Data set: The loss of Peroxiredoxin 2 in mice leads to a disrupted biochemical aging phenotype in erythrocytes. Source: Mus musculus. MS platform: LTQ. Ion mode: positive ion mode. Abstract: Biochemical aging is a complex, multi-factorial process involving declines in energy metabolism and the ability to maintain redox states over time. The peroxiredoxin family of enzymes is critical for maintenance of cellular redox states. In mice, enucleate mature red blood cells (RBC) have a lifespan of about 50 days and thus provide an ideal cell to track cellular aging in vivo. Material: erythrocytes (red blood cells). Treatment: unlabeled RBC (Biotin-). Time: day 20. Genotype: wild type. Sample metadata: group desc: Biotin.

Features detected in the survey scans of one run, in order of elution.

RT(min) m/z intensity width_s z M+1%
6.42 129.2 3.6e4 28 - -
6.42 211.0 3.4e4 24 - -
6.42 188.0 3.1e4 13 - -
6.42 225.1 2.8e4 22 - -
6.42 146.2 2.3e4 21 - -
6.42 134.2 2.3e4 15 - -
6.42 375.4 2.2e4 21 - -
6.42 140.2 1.9e4 14 - -
6.42 132.2 1.5e4 30 - -
6.42 388.6 7.8e3 3 - -
6.42 449.9 6.3e3 4 - -
6.42 435.0 6.3e3 4 - -
6.43 128.2 1.5e4 20 - -
6.43 343.1 7.8e3 4 - -
6.44 369.3 5.7e4 19 - -
6.44 416.8 9.5e3 3 - -
6.44 382.2 7.3e3 2 - -
6.44 127.2 3.2e4 27 - -
6.44 156.2 1.4e4 25 - -
6.44 377.7 9.8e3 10 - -
6.44 400.1 9.1e3 2 - -
6.45 184.1 5.7e4 19 - -
6.45 130.2 5.6e4 2 - -
6.45 143.2 2.6e4 34 - -
6.45 159.1 2.5e4 34 - -
6.45 141.2 2.2e4 27 - -
6.45 104.2 2.2e4 46 - -
6.45 158.2 2.0e4 16 - -
6.45 409.5 2.0e4 5 - -
6.45 363.8 1.1e4 4 - -
6.45 328.1 9.1e3 8 - -
6.45 346.0 8.7e3 3 - -
6.45 411.0 4.8e4 5 - -
6.45 136.2 4.8e4 20 - -
6.45 209.2 3.8e4 22 - -
6.45 312.0 2.0e4 11 - -
6.45 144.2 1.8e4 21 - -
6.45 142.2 1.1e4 11 - -
6.45 381.4 9.6e3 5 - -
6.45 606.9 6.9e3 5 - -
6.45 99.5 6.0e3 3 - -
6.46 145.1 3.8e4 28 - -
6.46 122.2 9.7e3 27 - -
6.46 363.0 8.4e3 2 - -
6.46 350.9 6.7e3 5 - -
6.47 138.2 2.0e4 27 - -
6.47 250.0 1.8e4 9 - -
6.47 193.2 3.6e4 18 - -
6.47 118.2 1.8e4 31 - -
6.47 120.2 1.2e4 35 - -
6.47 482.8 9.5e3 7 - -
6.47 342.2 8.6e3 10 - -
6.48 116.2 1.7e4 27 - -
6.48 125.2 1.4e4 25 - -
6.48 373.3 7.7e3 5 - -
6.48 352.2 6.3e3 6 - -
6.49 390.3 1.7e4 4 - -
6.50 322.4 1.2e4 9 - -
6.50 372.2 1.1e4 11 - -
6.50 115.2 2.1e4 31 - -
6.51 137.1 3.0e4 30 - -
6.51 318.0 9.8e3 5 - -
6.51 418.5 1.0e4 3 - -
6.51 445.0 9.1e3 7 - -
6.52 412.3 1.2e4 5 - -
6.52 111.2 6.7e3 25 - -
6.54 290.0 5.9e3 9 - -
6.54 131.2 2.2e4 26 - -
6.54 408.4 7.0e3 9 - -
6.55 410.8 1.6e4 8 - -
6.55 374.5 9.5e3 4 - -
6.55 404.3 8.1e3 2 - -
6.55 606.9 7.3e3 3 - -
6.59 353.0 6.3e3 6 - -
6.59 388.1 6.1e3 5 - -
6.60 117.1 1.7e4 32 - -
6.61 805.2 1.2e4 3 - -
6.61 277.1 7.3e3 6 - -
6.61 394.4 5.9e4 5 - -
6.61 126.2 1.1e4 11 - -
6.62 336.1 8.9e3 2 - -
6.63 417.2 7.6e3 7 - -
6.63 390.4 8.6e3 7 - -
6.65 326.4 6.1e3 3 - -
6.66 806.6 7.9e3 5 - -
6.66 408.7 6.8e3 7 - -
6.68 411.3 1.9e4 13 - -
6.69 329.0 8.0e3 12 - -
6.69 312.2 6.2e3 3 - -
6.71 123.1 3.5e4 31 - -
6.71 343.2 6.2e3 4 - -
6.72 394.4 5.3e4 3 - -
6.74 259.1 9.3e3 6 - -
6.75 295.2 8.7e3 11 - -
6.75 298.2 6.3e3 7 - -
6.76 410.6 8.9e3 2 - -
6.77 106.2 1.0e4 26 - -
6.80 411.8 1.0e4 10 - -
6.80 805.4 8.9e3 4 1 37
6.86 409.1 7.1e3 4 - -
6.88 329.4 1.0e4 9 - -
6.91 410.1 6.9e3 5 - -
6.92 805.3 1.1e4 4 - -
6.92 806.3 1.1e4 3 - -
6.92 811.0 7.3e3 2 - -
6.92 300.1 6.6e3 4 - -
6.93 312.2 6.5e3 2 - -
6.93 606.9 6.3e3 7 1 25
6.93 329.9 1.3e4 8 - -
7.00 336.3 6.4e3 12 - -
7.02 295.3 6.4e3 5 - -
7.09 410.4 7.5e3 6 - -
7.10 394.4 4.4e4 8 - -
7.13 126.2 8.0e3 3 - -
7.21 410.9 1.1e4 5 - -
7.30 411.2 1.2e4 1 1 41
7.32 329.2 9.0e3 7 - -
7.33 116.1 1.5e4 5 - -
7.33 410.3 7.5e3 8 - -
7.39 394.4 5.3e4 4 - -
